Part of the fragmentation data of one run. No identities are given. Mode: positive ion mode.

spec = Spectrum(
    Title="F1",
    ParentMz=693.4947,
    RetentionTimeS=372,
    productMz=np.array([184.0730, 691.3937, 691.4315, 137.0953, 147.1166, 549.3339, 381.1950, 263.0761, 255.1410, 190.1325, 249.1452, 366.2399, 233.1172, 339.2601, 133.1048, 151.1090, 261.1155, 375.2483, 273.1879, 477.2840, 507.2897, 521.3569, 523.3100, 675.4454, 395.2744, 367.2034, 520.2756, 395.2054]),
    I=np.array([100, 96, 91, 75, 65, 56, 50, 50, 49, 47, 45, 45, 42, 42, 41, 39, 39, 38, 37, 37, 36, 36, 35, 34, 34, 32, 32, 31])
)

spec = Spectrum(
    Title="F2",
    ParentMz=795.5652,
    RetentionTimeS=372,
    productMz=np.array([793.5009, 125.0975, 793.4467, 171.1040, 124.9991, 404.7289, 791.4554, 793.5405, 792.4962, 149.0944, 303.2084, 133.1013, 449.3102, 151.1087, 507.2897, 409.2180, 558.3463, 585.3467, 791.5031, 293.1966, 325.2905, 287.0105, 782.5149, 581.4023, 548.3591, 655.3220, 437.2664, 175.1028]),
    I=np.array([100, 90, 85, 72, 66, 66, 64, 62, 59, 56, 54, 53, 48, 47, 47, 43, 43, 43, 43, 43, 39, 39, 39, 37, 37, 37, 36, 35])
)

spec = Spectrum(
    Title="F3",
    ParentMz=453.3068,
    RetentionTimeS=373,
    productMz=np.array([451.2996, 450.2855, 451.2618, 145.1047, 399.2391, 293.1644, 133.1013, 112.8648, 132.9866, 253.0615, 144.0740, 157.0946, 270.0761, 319.1827, 356.8889, 177.1136, 201.1372, 205.0712, 315.2054, 125.0997, 231.1024, 259.1654, 450.7906, 134.1127, 342.9806, 435.2318, 89.9709, 231.2203]),
    I=np.array([100, 42, 34, 32, 30, 29, 28, 27, 26, 26, 25, 25, 25, 25, 25, 25, 25, 25, 25, 24, 24, 24, 24, 24, 24, 24, 23, 23])
)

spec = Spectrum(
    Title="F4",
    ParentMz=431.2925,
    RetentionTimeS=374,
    productMz=np.array([429.3153, 411.3625, 395.3503, 428.2709, 429.2657, 311.2991, 147.0828, 333.7263, 193.1210, 427.1219, 277.1051, 428.7735, 157.1022, 315.2619, 102.0679, 333.6863, 375.1723, 215.1434, 233.1414, 336.7191, 217.1914, 228.1313, 313.3053, 365.2321, 148.1217, 222.1340, 315.0006, 233.2234]),
    I=np.array([100, 36, 33, 31, 30, 27, 21, 21, 20, 20, 19, 19, 19, 18, 18, 18, 18, 17, 17, 17, 17, 17, 17, 17, 16, 16, 16, 16])
)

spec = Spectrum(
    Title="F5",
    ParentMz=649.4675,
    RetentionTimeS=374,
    productMz=np.array([647.4084, 184.0703, 189.1590, 333.1680, 335.1824, 403.2061, 337.0951, 600.2384, 361.1920, 379.3012, 563.3996, 222.1014, 589.3650, 377.1916, 273.1568, 462.2608, 407.2478, 279.1181, 175.0969, 303.1480, 107.9629, 187.1526, 188.0733, 547.3630, 420.2045, 468.2531, 531.3628, 392.2447]),
    I=np.array([100, 35, 26, 24, 23, 22, 19, 18, 18, 17, 17, 17, 17, 16, 16, 16, 16, 15, 15, 15, 15, 15, 15, 15, 14, 14, 14, 14])
)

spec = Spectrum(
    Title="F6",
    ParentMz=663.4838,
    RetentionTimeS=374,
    productMz=np.array([661.4321, 184.0747, 365.1337, 419.2320, 145.1009, 546.3505, 275.2042, 367.2399, 195.1030, 545.3436, 159.1151, 303.1703, 381.1913, 175.1187, 547.3672, 276.2186, 335.1824, 74.0997, 378.2078, 185.0556, 649.6585, 441.0593, 172.1236, 202.0637, 336.2632, 390.8753, 392.1974, 449.2853]),
    I=np.array([100, 85, 52, 50, 49, 40, 35, 35, 34, 34, 34, 30, 29, 28, 28, 27, 27, 26, 26, 26, 25, 25, 24, 24, 24, 24, 24, 24])
)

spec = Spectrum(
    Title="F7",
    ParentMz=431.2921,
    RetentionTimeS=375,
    productMz=np.array([429.3216, 135.1164, 429.3712, 411.3691, 109.1060, 239.1738, 107.0907, 252.2144, 257.2258, 428.2570, 167.1071, 331.1954, 121.0619, 296.2472, 410.2485, 93.0718, 104.0625, 183.0915, 217.1182, 237.1728, 143.0876, 191.0985, 372.8456, 94.0490, 149.0962, 163.1526, 291.1949, 308.8335]),
    I=np.array([100, 43, 34, 27, 26, 26, 26, 26, 26, 26, 25, 25, 25, 25, 25, 24, 24, 24, 24, 24, 23, 23, 23, 22, 22, 22, 22, 22])
)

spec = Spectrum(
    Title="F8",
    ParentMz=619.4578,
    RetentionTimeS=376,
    productMz=np.array([321.2433, 617.3901, 503.3232, 267.1266, 280.1324, 185.1314, 431.2971, 401.2146, 435.3148, 463.3063, 333.2035, 442.3675, 132.0801, 163.1199, 115.0407, 111.0783, 117.0737, 417.2219, 344.2414, 575.3506, 97.0992, 200.0927, 319.2302, 161.1374, 479.3080, 617.4790, 66.9264, 221.1393]),
    I=np.array([100, 69, 50, 47, 39, 36, 34, 33, 31, 31, 31, 31, 30, 30, 30, 29, 29, 29, 29, 29, 28, 28, 28, 28, 28, 27, 26, 26])
)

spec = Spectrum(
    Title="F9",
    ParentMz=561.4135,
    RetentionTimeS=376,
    productMz=np.array([547.3624, 559.3933, 559.3297, 321.2372, 209.0775, 447.2999, 293.1680, 349.1066, 317.2069, 193.0806, 403.2461, 405.2292, 282.2933, 189.0852, 157.0622, 482.1202, 377.1917, 95.0874, 183.0135, 485.7205, 543.3124, 185.1098, 119.0846, 179.0589, 138.1335, 163.0829, 191.1072, 207.9031]),
    I=np.array([100, 79, 77, 68, 62, 61, 57, 55, 55, 51, 51, 49, 42, 42, 40, 40, 39, 38, 38, 38, 38, 38, 37, 37, 36, 36, 36, 36])
)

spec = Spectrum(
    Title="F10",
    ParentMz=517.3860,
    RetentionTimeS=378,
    productMz=np.array([121.0965, 515.3640, 319.2190, 515.3300, 515.3098, 227.1300, 415.2095, 146.0933, 321.2109, 171.0530, 181.0950, 224.7856, 235.1192, 288.1368, 96.0731, 143.0685, 223.1577, 257.1907, 348.2190, 191.1766, 428.2446, 175.0265, 187.0030, 155.0922, 131.0878, 229.1265, 245.1399, 251.1260]),
    I=np.array([100, 92, 82, 80, 65, 51, 48, 47, 45, 45, 43, 42, 42, 42, 42, 41, 40, 40, 40, 39, 38, 38, 38, 37, 36, 36, 36, 36])
)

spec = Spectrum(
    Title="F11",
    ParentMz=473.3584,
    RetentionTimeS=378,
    productMz=np.array([107.0861, 189.1657, 119.0839, 427.0068, 171.1269, 213.1224, 185.1016, 433.8058, 133.1006, 117.0759, 210.1081, 241.0812, 249.1258, 115.0599, 133.0669, 317.2033, 105.0737, 446.6859, 137.0650, 144.0979, 187.1173, 187.1581, 369.8795, 297.2234, 257.1269, 263.2470, 269.2336, 455.3478]),
    I=np.array([100, 91, 78, 76, 71, 70, 67, 64, 63, 61, 61, 61, 61, 60, 60, 60, 59, 58, 57, 57, 57, 57, 57, 55, 54, 54, 54, 54])
)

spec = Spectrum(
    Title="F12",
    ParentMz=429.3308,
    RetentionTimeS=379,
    productMz=np.array([311.2970, 159.1097, 399.3141, 99.9295, 169.1072, 245.1243, 121.1017, 200.1123, 247.1710, 318.2809, 133.0990, 155.0897, 133.0623, 145.0950, 189.1219, 199.1149, 201.2588, 386.4412, 219.1035, 258.8997, 265.2933, 111.0803, 202.1343, 221.2220, 403.3937, 412.3294, 117.0669, 189.1028]),
    I=np.array([100, 97, 95, 93, 93, 93, 86, 86, 86, 86, 84, 82, 79, 77, 77, 77, 77, 77, 75, 75, 75, 74, 74, 74, 74, 74, 72, 72])
)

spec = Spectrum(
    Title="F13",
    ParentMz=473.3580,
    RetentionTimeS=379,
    productMz=np.array([175.1480, 471.3327, 131.0855, 443.3089, 471.2752, 331.2080, 95.0893, 221.1481, 337.1498, 172.0557, 361.2298, 119.1267, 205.1623, 228.2063, 239.1215, 132.0894, 187.1281, 265.1184, 331.1772, 108.0931, 186.1338, 263.1244, 133.0675, 163.0777, 172.1131, 192.0953, 226.0754, 349.1882]),
    I=np.array([100, 89, 88, 87, 82, 76, 67, 67, 67, 66, 66, 64, 64, 64, 63, 61, 61, 60, 60, 59, 59, 59, 58, 58, 57, 57, 57, 57])
)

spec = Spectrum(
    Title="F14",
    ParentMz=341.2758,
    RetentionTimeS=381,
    productMz=np.array([177.0977, 125.0257, 142.0949, 149.1302, 189.0454, 204.1012, 189.1657, 231.2021, 163.0752, 105.0312, 327.1580, 321.1396, 107.0844, 115.0577, 132.9958, 243.2133, 155.1071, 251.0755, 261.1507, 197.9856, 253.1026, 321.2323, 165.9958, 339.1977, 228.1372, 76.0172, 158.0408]),
    I=np.array([100, 85, 78, 78, 75, 72, 66, 66, 63, 61, 60, 58, 57, 57, 57, 57, 55, 54, 54, 52, 52, 52, 49, 46, 43, 34, 30])
)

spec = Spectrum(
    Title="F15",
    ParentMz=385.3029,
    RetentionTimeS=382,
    productMz=np.array([154.0588, 73.0047, 181.0468, 191.1374, 209.0506, 320.2388, 108.0869, 105.0875, 161.0575, 110.0641, 237.1851, 277.0952, 197.0885, 136.9836, 239.2353, 349.1808, 105.9823, 128.0546, 210.1340, 259.0886, 297.2098, 301.7351, 269.1781, 117.0704, 189.0072, 213.0789, 301.0999, 344.2303]),
    I=np.array([100, 93, 90, 89, 85, 85, 80, 77, 77, 74, 74, 74, 69, 67, 67, 67, 66, 66, 64, 62, 62, 62, 61, 59, 59, 59, 57, 57])
)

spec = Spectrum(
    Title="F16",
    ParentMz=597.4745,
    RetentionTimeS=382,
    productMz=np.array([325.1977, 163.1133, 157.1015, 531.3887, 595.3654, 326.2033, 311.2557, 209.1201, 595.4086, 368.1872, 319.1721, 99.0825, 337.2777, 147.0853, 201.1456, 297.2376, 293.1531, 185.0935, 594.3859, 137.1000, 523.3555, 227.0393, 240.1867, 494.4059, 459.2729, 595.8762, 391.3197, 121.1079]),
    I=np.array([100, 34, 29, 28, 27, 26, 25, 24, 19, 17, 16, 16, 16, 15, 15, 15, 15, 15, 15, 14, 14, 14, 14, 14, 14, 14, 13, 13])
)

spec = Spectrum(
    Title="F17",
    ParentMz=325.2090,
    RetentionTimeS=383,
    productMz=np.array([269.1344, 110.9882, 165.0877, 163.9119, 173.1061, 148.0565, 149.0842, 171.1051, 197.0886, 159.0475, 223.1341, 116.9856, 165.1720, 201.1010, 306.3087, 123.0767, 167.0815, 227.0334, 153.1248, 203.1621, 271.1492, 280.0426, 142.0761, 171.8838, 147.1143, 321.8209, 209.1494]),
    I=np.array([100, 58, 53, 49, 49, 47, 47, 46, 45, 44, 42, 37, 37, 37, 37, 36, 36, 36, 35, 35, 34, 34, 33, 32, 31, 29, 28])
)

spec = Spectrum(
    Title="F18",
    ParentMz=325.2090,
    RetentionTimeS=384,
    productMz=np.array([269.1361, 177.0872, 323.1170, 114.9831, 209.1234, 161.0500, 206.1542, 184.9664, 98.9796, 153.0583, 244.2099, 117.0630, 125.1036, 206.0549, 283.1593, 167.1097, 123.1117, 144.9610, 147.0153, 323.2207, 185.1341, 205.2393, 116.9640, 152.0660, 156.0845, 111.0762, 246.9960, 104.0565]),
    I=np.array([100, 84, 78, 69, 69, 65, 63, 62, 60, 60, 60, 59, 59, 59, 59, 57, 56, 54, 54, 54, 53, 53, 50, 50, 50, 47, 47, 44])
)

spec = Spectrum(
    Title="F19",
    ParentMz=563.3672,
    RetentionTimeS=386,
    productMz=np.array([561.3477, 319.2160, 161.1307, 333.2007, 335.1841, 265.1433, 267.1688, 118.0634, 215.1436, 321.1896, 167.1174, 320.2316, 148.9991, 361.2147, 147.1118, 323.1420, 421.2389, 159.1176, 267.0973, 292.1575, 325.2021, 431.2788, 251.8703, 319.2672, 176.8518, 203.1761, 234.0845, 184.0749]),
    I=np.array([100, 35, 28, 26, 26, 24, 23, 22, 22, 21, 20, 20, 20, 20, 19, 19, 19, 19, 19, 18, 18, 18, 18, 18, 17, 17, 17, 17])
)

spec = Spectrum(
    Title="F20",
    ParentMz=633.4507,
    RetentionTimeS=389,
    productMz=np.array([631.4154, 317.1717, 175.1396, 335.1848, 213.1224, 631.2361, 629.3959, 608.2847, 255.1093, 143.0828, 207.1038, 106.0724, 538.2775, 281.1918, 631.4729, 125.9770, 215.1342, 453.3187, 613.3999, 160.1277, 421.2610, 107.0862, 289.1335, 371.1925, 409.1314, 589.3892, 105.0702, 341.2482]),
    I=np.array([100, 57, 43, 43, 38, 35, 34, 34, 31, 31, 30, 29, 29, 29, 29, 28, 28, 28, 28, 27, 27, 27, 27, 27, 27, 27, 26, 26])
)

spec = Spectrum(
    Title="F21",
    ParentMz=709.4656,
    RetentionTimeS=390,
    productMz=np.array([707.4913, 705.4335, 707.6216, 125.0976, 528.4162, 521.3354, 227.1382, 367.2529, 267.1526, 706.4709, 267.1182, 595.3958, 119.0833, 437.2196, 693.4197, 339.1875, 253.1058, 401.2254, 93.0691, 493.3099, 510.4125, 173.0955, 691.4417, 694.4045, 229.1493, 683.4418, 111.0846, 705.4755]),
    I=np.array([100, 10, 8, 7, 7, 7, 7, 6, 6, 6, 6, 5, 5, 5, 5, 5, 5, 5, 5, 5, 5, 5, 5, 5, 5, 4, 4, 4])
)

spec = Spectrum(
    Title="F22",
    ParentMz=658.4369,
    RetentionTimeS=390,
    productMz=np.array([655.4460, 655.4086, 473.3634, 655.3126, 656.4141, 355.2829, 656.3552, 656.4488, 623.4520, 107.0856, 123.1186, 285.1773, 369.2169, 195.1002, 213.1125, 175.1475, 267.1591, 227.1290, 235.1284, 642.4059, 129.0715, 295.2759, 451.3266, 631.3497, 637.4517, 159.0876, 190.1629, 194.1653]),
    I=np.array([100, 89, 76, 74, 72, 68, 65, 63, 62, 58, 57, 57, 57, 56, 56, 55, 53, 50, 47, 47, 46, 46, 45, 45, 45, 44, 44, 44])
)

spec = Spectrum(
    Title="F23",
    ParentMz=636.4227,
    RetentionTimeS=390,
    productMz=np.array([633.4241, 317.1703, 634.4368, 451.3296, 634.3411, 311.2541, 337.1031, 149.0938, 153.0895, 318.1773, 335.1763, 245.1385, 135.1141, 319.1792, 466.2800, 559.2903, 339.2481, 75.9790, 147.1180, 435.3811, 518.3495, 187.1119, 377.9855, 286.7747, 335.2757, 184.0738, 229.1640, 141.0893]),
    I=np.array([100, 65, 62, 22, 21, 20, 19, 19, 18, 17, 17, 16, 15, 15, 15, 14, 14, 13, 13, 13, 13, 13, 13, 13, 13, 12, 12, 12])
)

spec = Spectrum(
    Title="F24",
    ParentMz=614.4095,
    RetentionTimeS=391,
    productMz=np.array([177.1693, 611.4165, 545.3298, 612.3939, 311.2584, 105.0874, 612.3162, 287.1991, 612.4122, 309.2740, 377.2153, 513.3621, 417.2340, 110.1100, 191.1429, 121.1000, 239.0354, 293.1781, 59.9904, 196.7787, 262.2607, 301.1466, 363.3040, 179.0968, 187.1499, 273.1863, 443.3383, 151.0353]),
    I=np.array([100, 99, 92, 91, 89, 80, 80, 79, 77, 73, 73, 73, 72, 66, 66, 65, 65, 65, 63, 62, 61, 61, 61, 60, 60, 60, 60, 58])
)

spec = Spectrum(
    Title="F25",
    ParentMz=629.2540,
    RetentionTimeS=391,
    productMz=np.array([261.1108, 409.1285, 317.1736, 507.2026, 239.1738, 169.1013, 508.2020, 627.3986, 203.1053, 189.1685, 485.2515, 593.3998, 119.0985, 410.1283, 625.4427, 311.2654, 135.0789, 262.1131, 199.1514, 592.8896, 327.2264, 91.0531, 145.1087, 483.5620, 449.1668, 491.2450, 627.3860, 133.1015]),
    I=np.array([100, 46, 42, 27, 25, 25, 24, 22, 22, 19, 19, 18, 18, 17, 17, 17, 17, 17, 16, 16, 16, 15, 15, 15, 15, 15, 15, 14])
)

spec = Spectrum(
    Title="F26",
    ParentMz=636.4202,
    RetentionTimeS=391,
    productMz=np.array([317.1721, 634.4324, 633.4253, 633.3278, 318.1695, 559.2757, 311.2633, 147.0828, 337.1937, 577.3001, 347.2505, 634.3228, 435.3396, 633.4948, 349.2328, 355.1104, 356.2731, 206.1233, 319.2285, 339.2451, 121.1188, 451.3258, 301.2447, 152.1028, 186.1420, 519.3391, 280.1423, 407.7670]),
    I=np.array([100, 81, 65, 36, 25, 25, 19, 19, 19, 18, 18, 18, 17, 16, 15, 15, 15, 14, 13, 13, 13, 13, 13, 12, 12, 12, 12, 12])
)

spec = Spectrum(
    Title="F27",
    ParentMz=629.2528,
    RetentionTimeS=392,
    productMz=np.array([261.1089, 409.1257, 317.1722, 107.0824, 410.1379, 317.2054, 592.3734, 507.2028, 267.1543, 508.2039, 592.8786, 627.3922, 243.0956, 615.3777, 389.2439, 202.1259, 385.1635, 388.2476, 163.0753, 287.0840, 269.1949, 177.9006, 138.0610, 161.1330, 163.1483, 278.1522, 287.1302, 76.1005]),
    I=np.array([100, 36, 26, 23, 22, 19, 18, 18, 17, 16, 16, 15, 15, 15, 14, 13, 13, 13, 12, 12, 11, 10, 10, 10, 10, 10, 10, 9])
)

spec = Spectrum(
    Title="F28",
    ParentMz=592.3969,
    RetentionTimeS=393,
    productMz=np.array([551.3338, 590.3892, 589.3958, 552.3369, 589.3674, 293.1712, 333.2060, 437.2513, 277.1416, 157.0225, 293.2157, 197.1220, 177.1190, 208.9021, 227.1292, 295.1632, 545.3026, 575.4050, 128.9089, 57.8972, 249.1949, 377.1891, 133.1037, 297.1687, 441.7362, 478.2489, 75.9877, 102.9377]),
    I=np.array([100, 52, 50, 47, 45, 21, 21, 19, 18, 15, 15, 15, 14, 14, 13, 13, 13, 13, 13, 13, 13, 13, 12, 12, 12, 12, 12, 12])
)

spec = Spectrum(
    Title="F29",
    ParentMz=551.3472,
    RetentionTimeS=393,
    productMz=np.array([549.3721, 548.3608, 549.4301, 312.2615, 268.1807, 105.0691, 211.0720, 183.0808, 189.1302, 92.1131, 275.1654, 493.2880, 251.1419, 347.2290, 219.2125, 136.1284, 154.0613, 374.7719, 391.2915, 213.1640, 163.1157, 266.1784, 295.1769, 531.3655, 149.0356, 185.1314, 191.0989, 279.2444]),
    I=np.array([100, 76, 26, 24, 22, 22, 22, 20, 20, 20, 20, 20, 19, 19, 19, 19, 19, 19, 19, 18, 18, 18, 18, 18, 17, 17, 17, 17])
)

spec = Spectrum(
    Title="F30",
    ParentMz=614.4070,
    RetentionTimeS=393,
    productMz=np.array([612.3702, 551.3436, 611.3552, 611.3987, 203.1422, 425.2974, 171.0798, 612.6921, 426.2553, 325.2010, 435.3247, 333.1828, 251.0694, 557.3342, 595.4240, 264.1158, 290.2064, 171.1024, 426.2989, 155.1468, 306.1763, 481.3152, 165.1004, 337.2339, 371.1899, 425.2336, 575.3335, 181.0837]),
    I=np.array([100, 61, 61, 52, 51, 50, 49, 49, 48, 47, 45, 44, 43, 43, 43, 40, 38, 38, 38, 37, 36, 36, 36, 36, 36, 36, 36, 34])
)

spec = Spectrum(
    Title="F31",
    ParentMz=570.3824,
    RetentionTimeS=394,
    productMz=np.array([568.3692, 567.3646, 331.6518, 135.1188, 317.2221, 232.1012, 99.0449, 327.2195, 431.2914, 177.1184, 247.9503, 170.1647, 166.0882, 216.1056, 261.1863, 374.1640, 407.3217, 527.3205, 134.0967, 285.1674, 430.2678, 526.3762, 191.1402, 379.3091, 429.3031, 99.0806, 102.0700, 321.2324]),
    I=np.array([100, 83, 44, 43, 40, 37, 36, 35, 34, 33, 33, 33, 32, 32, 32, 32, 32, 32, 31, 31, 31, 31, 31, 31, 31, 30, 30, 30])
)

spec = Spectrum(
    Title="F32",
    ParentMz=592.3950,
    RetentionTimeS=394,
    productMz=np.array([311.2526, 553.3511, 590.3867, 589.3777, 551.3336, 555.3215, 552.3458, 554.3550, 275.1650, 577.4247, 317.1670, 171.0999, 355.2817, 572.3658, 312.2630, 476.2046, 548.3314, 351.2390, 175.1134, 163.1122, 536.2772, 185.1152, 187.1174, 371.2233, 575.3944, 426.2184, 589.8675, 207.1010]),
    I=np.array([100, 71, 66, 57, 55, 26, 25, 24, 22, 22, 20, 19, 18, 18, 17, 17, 17, 17, 16, 15, 15, 15, 15, 15, 15, 14, 14, 14])
)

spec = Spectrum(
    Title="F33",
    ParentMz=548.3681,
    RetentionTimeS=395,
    productMz=np.array([545.3450, 546.3489, 435.2859, 503.3085, 546.4158, 447.2756, 249.1485, 401.2361, 433.2411, 546.8516, 155.1221, 204.1099, 217.0834, 449.2916, 538.6469, 180.1383, 205.0935, 314.2143, 267.1685, 149.1352, 265.0215, 394.2087, 293.1256, 436.2282, 171.1028, 249.1055, 305.1473, 358.2240]),
    I=np.array([100, 79, 20, 20, 20, 19, 17, 16, 14, 14, 13, 13, 13, 13, 13, 12, 12, 12, 12, 12, 12, 12, 12, 12, 12, 12, 12, 12])
)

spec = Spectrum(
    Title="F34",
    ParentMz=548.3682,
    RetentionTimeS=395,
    productMz=np.array([545.3427, 546.3455, 201.1659, 319.2218, 546.4036, 165.0903, 311.2708, 261.1095, 98.9935, 321.2358, 383.2909, 349.2814, 147.1939, 149.1012, 529.3711, 369.2452, 125.0926, 189.1241, 404.2413, 189.1632, 449.3008, 355.2808, 95.0873, 145.1019, 256.1459, 277.1765, 324.2148, 545.4965]),
    I=np.array([100, 79, 17, 16, 15, 12, 12, 11, 11, 11, 10, 10, 10, 10, 10, 10, 10, 10, 10, 9, 9, 9, 9, 9, 9, 9, 9, 9])
)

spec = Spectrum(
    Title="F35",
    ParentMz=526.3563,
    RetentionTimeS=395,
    productMz=np.array([191.1775, 451.3131, 191.1064, 523.3358, 209.1160, 335.2104, 96.0888, 263.2021, 227.1331, 491.3786, 145.1000, 523.2771, 383.1843, 176.1888, 235.2231, 180.0876, 356.2096, 364.3550, 413.2693, 524.3495, 169.8536, 403.0826, 414.2987, 266.1526, 469.3557, 124.0760, 480.4888, 161.2066]),
    I=np.array([100, 86, 74, 73, 67, 57, 52, 52, 48, 46, 45, 45, 41, 40, 39, 38, 38, 38, 38, 38, 37, 37, 37, 36, 36, 35, 35, 34])
)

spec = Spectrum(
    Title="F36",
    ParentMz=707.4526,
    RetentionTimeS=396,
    productMz=np.array([705.4653, 705.4252, 705.4471, 437.2233, 704.4339, 703.5055, 521.3491, 703.4551, 519.3238, 703.4220, 517.3204, 97.0986, 206.1393, 545.3477, 689.5975, 291.9572, 391.2570, 689.4399, 146.8154, 177.0900, 564.4012, 505.3525, 293.2079, 416.4508, 167.8716, 208.0638, 365.1347, 194.1128]),
    I=np.array([100, 89, 85, 76, 70, 57, 56, 55, 54, 48, 46, 44, 43, 43, 39, 38, 37, 35, 34, 34, 34, 33, 32, 32, 32, 32, 32, 31])
)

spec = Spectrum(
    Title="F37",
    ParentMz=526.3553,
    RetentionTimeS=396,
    productMz=np.array([523.3625, 125.0592, 203.1781, 227.1283, 523.3362, 389.3045, 191.1849, 347.2588, 311.2497, 524.3360, 501.4127, 258.1325, 135.1156, 180.1127, 508.3908, 213.0790, 139.0840, 211.2050, 274.1965, 311.1445, 171.9750, 279.2351, 379.2433, 284.1609, 319.2331, 163.1109, 167.1084, 169.0785]),
    I=np.array([100, 54, 49, 49, 47, 43, 40, 38, 36, 35, 34, 30, 29, 29, 29, 29, 28, 28, 28, 28, 28, 27, 27, 27, 26, 26, 26, 26])
)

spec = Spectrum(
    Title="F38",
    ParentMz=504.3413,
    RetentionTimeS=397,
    productMz=np.array([502.3311, 177.1165, 233.1126, 443.3302, 380.2586, 263.1246, 147.1336, 293.2043, 361.3221, 501.3321, 166.0857, 183.1257, 318.7390, 294.1870, 133.1037, 138.0517, 221.1394, 267.0617, 461.2356, 387.2120, 502.3818, 146.1054, 163.0702, 173.0982, 193.0874, 193.1304, 223.1246, 228.0894]),
    I=np.array([100, 66, 60, 39, 39, 37, 36, 36, 35, 35, 33, 33, 33, 33, 32, 32, 32, 32, 32, 31, 31, 31, 31, 31, 31, 31, 31, 31])
)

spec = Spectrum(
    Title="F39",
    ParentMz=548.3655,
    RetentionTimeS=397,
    productMz=np.array([546.3452, 545.3437, 546.3939, 317.1992, 335.2315, 279.2379, 267.1207, 123.0834, 272.1194, 249.1055, 277.1502, 336.2196, 418.2219, 546.2795, 371.2363, 504.3387, 135.0795, 297.1325, 152.1151, 177.0900, 243.3065, 264.1579, 351.2187, 473.3146, 121.1101, 173.0982, 311.2614, 330.2409]),
    I=np.array([100, 85, 24, 20, 18, 18, 17, 16, 16, 15, 14, 14, 13, 13, 12, 12, 12, 12, 12, 12, 12, 12, 12, 12, 12, 12, 12, 12])
)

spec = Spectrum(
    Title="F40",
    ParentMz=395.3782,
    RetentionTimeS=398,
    productMz=np.array([145.1012, 159.1172, 117.0701, 105.0706, 173.1341, 131.0848, 143.0821, 144.0909, 157.0995, 91.0515, 119.0878, 129.0696, 171.1130, 109.0999, 147.1181, 133.1042, 161.1337, 187.1492, 107.0855, 213.1630, 146.1024, 160.1180, 199.1507, 106.0703, 128.0628, 130.0784, 115.0539, 123.1231]),
    I=np.array([100, 95, 80, 76, 57, 43, 40, 37, 36, 33, 31, 28, 28, 27, 26, 25, 23, 23, 23, 23, 22, 22, 22, 21, 21, 21, 19, 19])
)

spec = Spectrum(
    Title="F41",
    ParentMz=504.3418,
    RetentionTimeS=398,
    productMz=np.array([293.2061, 233.1114, 501.3181, 273.1787, 502.3235, 485.3591, 157.1024, 367.2761, 502.3777, 193.1166, 264.0319, 109.0983, 447.3612, 472.3850, 210.1227, 189.0975, 203.0630, 151.1088, 187.1256, 211.1036, 464.3158, 164.0571, 167.0738, 121.1014, 155.1122, 501.3721, 307.3050, 279.1615]),
    I=np.array([100, 64, 64, 56, 41, 37, 34, 34, 34, 32, 32, 31, 29, 29, 28, 28, 28, 27, 27, 27, 27, 26, 26, 26, 26, 26, 25, 24])
)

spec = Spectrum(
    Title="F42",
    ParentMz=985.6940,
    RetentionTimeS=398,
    productMz=np.array([509.3114, 983.5662, 151.1137, 497.3128, 691.3428, 197.1166, 983.6296, 549.3798, 982.5906, 97.1032, 159.1153, 321.1792, 335.2236, 507.3035, 983.8730, 376.2943, 515.3496, 808.9414, 355.3431, 115.0514, 195.1754, 611.3691, 143.0734, 229.1508, 981.5885, 126.0954, 245.1028, 474.2410]),
    I=np.array([100, 100, 89, 86, 75, 72, 71, 70, 70, 67, 67, 65, 65, 65, 63, 61, 61, 61, 60, 59, 59, 59, 58, 58, 58, 57, 57, 57])
)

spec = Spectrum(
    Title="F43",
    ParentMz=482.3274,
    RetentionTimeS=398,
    productMz=np.array([480.3406, 175.1442, 151.1161, 479.3397, 425.3047, 159.1153, 253.1155, 96.9895, 371.2502, 105.0659, 298.3562, 123.0812, 155.0973, 193.1968, 477.3250, 111.0805, 133.0871, 213.1109, 311.2365, 109.1073, 446.6779, 239.1771, 189.0647, 289.2994, 183.1239, 191.1788, 210.1169, 377.2207]),
    I=np.array([100, 52, 51, 51, 39, 33, 33, 32, 32, 31, 31, 29, 29, 29, 28, 28, 28, 27, 27, 27, 27, 26, 26, 26, 25, 25, 25, 25])
)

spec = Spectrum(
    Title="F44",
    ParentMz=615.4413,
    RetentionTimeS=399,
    productMz=np.array([613.4029, 613.3937, 393.2578, 105.0702, 199.1424, 372.2318, 119.0824, 612.3799, 501.3090, 251.1664, 401.2402, 161.1006, 332.8988, 276.9001, 359.2117, 274.1867, 576.4696, 269.1816, 107.0849, 434.3674, 160.1253, 573.3751, 156.0647, 189.0511, 213.0297, 227.1384, 163.0601, 289.1878]),
    I=np.array([100, 87, 74, 69, 66, 64, 60, 57, 55, 54, 53, 52, 52, 51, 51, 50, 50, 49, 48, 48, 47, 47, 46, 46, 46, 46, 45, 45])
)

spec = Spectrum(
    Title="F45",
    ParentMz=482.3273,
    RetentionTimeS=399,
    productMz=np.array([480.3417, 175.1475, 479.3349, 161.1334, 105.0671, 201.1637, 187.1501, 169.1158, 219.2185, 449.3249, 151.0721, 349.8837, 475.3695, 144.0789, 241.1833, 454.8347, 135.1144, 438.3200, 254.1104, 353.3217, 389.3280, 107.0866, 150.1082, 480.2914, 290.1998, 123.1121, 279.2346, 314.9479]),
    I=np.array([100, 81, 62, 58, 54, 54, 48, 47, 46, 46, 43, 43, 43, 43, 43, 43, 41, 41, 41, 41, 41, 40, 40, 39, 38, 38, 38, 38])
)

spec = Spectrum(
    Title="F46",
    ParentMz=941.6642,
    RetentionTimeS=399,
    productMz=np.array([937.6325, 938.5610, 317.1682, 277.1384, 151.1137, 313.2774, 421.2327, 483.2971, 184.0643, 307.7792, 547.3627, 569.3394, 615.4215, 349.2071, 477.2598, 607.3438, 939.6312, 110.0350, 273.1833, 335.1908, 177.0820, 609.3314, 95.0875, 181.1219, 135.0866, 369.2242, 241.1814, 478.2509]),
    I=np.array([100, 95, 92, 88, 81, 78, 76, 76, 71, 69, 68, 65, 65, 64, 63, 63, 62, 61, 61, 60, 59, 58, 57, 56, 55, 55, 54, 54])
)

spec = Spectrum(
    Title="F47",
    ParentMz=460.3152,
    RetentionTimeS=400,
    productMz=np.array([441.3310, 458.2748, 133.0982, 397.3499, 107.0845, 135.1174, 187.1528, 191.1760, 442.2925, 145.1018, 417.1017, 179.1016, 281.1953, 457.3121, 457.3590, 179.0803, 183.8000, 173.0956, 335.2686, 378.3300, 175.1003, 425.1190, 209.1236, 427.2003, 93.0930, 144.0742, 321.2316, 220.0968]),
    I=np.array([100, 90, 85, 84, 76, 66, 66, 65, 64, 63, 62, 60, 60, 60, 60, 59, 58, 57, 57, 57, 55, 55, 54, 54, 53, 53, 51, 49])
)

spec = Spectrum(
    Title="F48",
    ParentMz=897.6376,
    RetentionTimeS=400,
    productMz=np.array([227.1290, 895.5369, 893.5615, 895.5611, 519.3057, 153.1642, 297.2374, 225.1437, 569.3251, 875.5497, 267.0618, 498.7135, 133.1061, 758.4548, 145.1003, 179.0786, 421.3960, 130.8353, 883.5134, 323.2638, 582.3345, 97.0973, 269.0935, 439.3304, 894.5933, 894.8599, 129.0650, 673.4059]),
    I=np.array([100, 73, 57, 57, 44, 43, 41, 41, 40, 39, 38, 38, 37, 37, 36, 36, 36, 36, 36, 35, 35, 35, 35, 35, 35, 35, 34, 34])
)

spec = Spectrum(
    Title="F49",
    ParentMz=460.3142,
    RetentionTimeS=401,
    productMz=np.array([119.0812, 457.3391, 208.1383, 458.4120, 350.2111, 113.0635, 145.1023, 209.1188, 215.1537, 211.1385, 237.1025, 123.1120, 359.2036, 417.0149, 188.0979, 220.1410, 137.0651, 227.1203, 171.1137, 273.1895, 299.8625, 351.2054, 250.1470, 351.2742, 123.0436, 201.1320, 375.2996, 124.0405]),
    I=np.array([100, 79, 73, 71, 70, 68, 66, 65, 64, 63, 63, 62, 62, 62, 60, 60, 59, 59, 57, 57, 57, 57, 56, 56, 55, 55, 55, 53])
)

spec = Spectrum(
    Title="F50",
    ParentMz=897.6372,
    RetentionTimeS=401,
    productMz=np.array([894.5373, 893.5670, 895.5856, 319.2202, 413.2589, 249.1117, 255.0819, 577.3751, 483.2300, 235.1346, 567.3649, 92.0559, 195.0988, 453.2456, 167.1072, 219.0654, 211.1500, 182.1188, 197.1025, 645.6911, 708.8268, 498.2427, 149.0623, 253.1217, 479.2558, 602.3648, 894.6131, 261.2345]),
    I=np.array([100, 95, 91, 85, 83, 78, 75, 73, 68, 65, 57, 56, 56, 56, 54, 54, 53, 52, 52, 52, 52, 51, 50, 50, 50, 50, 50, 49])
)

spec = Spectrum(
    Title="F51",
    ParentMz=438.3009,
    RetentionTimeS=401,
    productMz=np.array([102.0680, 382.3438, 435.2816, 137.1350, 133.0853, 111.0762, 309.2046, 435.3136, 201.1614, 389.3947, 125.0925, 200.1490, 58.9170, 147.1215, 263.1278, 314.0979, 381.3452, 278.0926, 401.2958, 436.2407, 329.3380, 403.1903, 329.1865, 351.1630, 109.0609, 293.2396, 435.3481, 95.0875]),
    I=np.array([100, 94, 93, 87, 85, 82, 81, 81, 78, 78, 76, 76, 75, 75, 75, 75, 73, 72, 72, 72, 70, 70, 69, 69, 67, 67, 67, 64])
)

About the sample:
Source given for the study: LapTop
MS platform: maXis
Study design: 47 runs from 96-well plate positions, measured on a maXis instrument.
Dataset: LapTop v2
